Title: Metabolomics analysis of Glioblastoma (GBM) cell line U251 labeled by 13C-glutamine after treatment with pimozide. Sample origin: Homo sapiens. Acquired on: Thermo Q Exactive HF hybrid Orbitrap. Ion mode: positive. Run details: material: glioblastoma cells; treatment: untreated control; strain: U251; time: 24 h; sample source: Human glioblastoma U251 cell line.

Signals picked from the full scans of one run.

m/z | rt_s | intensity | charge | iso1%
282.119 | 98 | 8.6e5 | - | -
231.097 | 98 | 7.6e5 | - | -
144.102 | 98 | 7.4e5 | - | -
205.082 | 98 | 3.2e5 | - | -
192.159 | 98 | 1.2e6 | - | -
207.108 | 98 | 1.1e6 | - | -
263.087 | 98 | 9.7e5 | - | -
178.053 | 98 | 9.1e5 | - | -
145.097 | 98 | 8.0e5 | - | -
163.042 | 98 | 7.9e5 | - | -
233.076 | 98 | 7.5e5 | - | -
134.044 | 98 | 7.4e5 | - | -
217.129 | 98 | 6.6e5 | - | -
300.120 | 98 | 4.1e5 | - | -
364.064 | 98 | 3.8e5 | - | -
213.069 | 98 | 3.7e5 | - | -
176.055 | 98 | 1.2e6 | - | -
551.176 | 98 | 1.1e6 | - | -
744.078 | 98 | 1.0e6 | - | -
542.068 | 98 | 1.0e6 | - | -
343.159 | 98 | 6.8e5 | - | -
61.011 | 98 | 6.3e5 | - | -
246.128 | 98 | 3.6e5 | - | -
405.197 | 98 | 2.6e5 | - | -
288.203 | 98 | 8.8e5 | - | -
223.074 | 98 | 7.8e5 | - | -
203.102 | 98 | 7.4e5 | - | -
251.069 | 98 | 7.3e5 | - | -
347.049 | 98 | 7.2e5 | - | -
210.123 | 98 | 3.9e5 | - | -
152.070 | 98 | 3.6e5 | - | -
238.075 | 98 | 2.6e5 | - | -
625.205 | 99 | 9.8e5 | - | -
373.045 | 99 | 4.2e5 | - | -
105.000 | 99 | 3.0e5 | - | -
77.143 | 99 | 8.4e5 | - | -
299.171 | 99 | 6.2e5 | - | -
247.140 | 99 | 1.2e6 | - | -
233.058 | 99 | 9.9e5 | - | -
123.080 | 99 | 8.0e5 | - | -
